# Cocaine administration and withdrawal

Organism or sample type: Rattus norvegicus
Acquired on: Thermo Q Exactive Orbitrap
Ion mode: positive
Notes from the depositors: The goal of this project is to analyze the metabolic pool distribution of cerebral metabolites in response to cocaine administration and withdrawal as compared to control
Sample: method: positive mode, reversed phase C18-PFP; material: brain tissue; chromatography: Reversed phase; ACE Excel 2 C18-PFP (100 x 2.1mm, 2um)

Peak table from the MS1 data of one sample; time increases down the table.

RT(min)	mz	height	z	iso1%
0.71	260.2	1.4e5	-	-
0.71	472.8	1.4e5	1	23
0.72	146.2	3.8e5	-	-
0.72	153.0	3.0e5	-	-
0.72	335.1	3.0e5	-	-
0.72	538.6	1.6e5	-	-
0.72	440.9	9.8e5	1	14
0.72	222.0	3.0e5	1	15
0.72	310.2	2.6e5	1	14
0.72	360.0	2.5e5	1	19
0.72	131.0	2.4e5	-	-
0.72	880.4	1.4e5	1	29
0.72	342.8	1.4e5	-	-
0.73	104.1	1.3e6	1	6
0.73	191.0	1.2e6	1	4
0.73	684.8	6.5e5	1	19
0.73	782.8	5.0e5	1	35
0.73	99.1	4.2e5	-	-
0.73	173.0	3.8e5	-	-
0.73	325.0	2.0e5	-	-
0.73	93.1	1.1e7	1	3
0.73	124.9	1.3e6	1	5
0.73	111.0	1.3e6	1	5
0.73	203.2	6.9e5	1	17
0.73	514.9	2.5e5	1	21
0.74	185.0	1.1e6	-	-
0.74	782.6	5.3e5	1	33
0.75	207.8	4.5e5	1	12
0.75	124.3	2.9e5	-	-
0.75	457.8	2.8e5	1	20
0.75	162.2	2.5e5	-	-
0.75	116.1	2.6e7	1	6
0.75	230.9	7.3e5	1	14
0.78	110.3	6.4e5	-	-
0.80	352.9	1.7e5	1	14
0.80	272.0	5.5e5	1	12
0.80	508.8	4.7e5	1	19
0.82	758.7	4.3e5	1	32
0.82	175.2	1.4e6	1	9
0.82	486.7	5.0e5	1	18
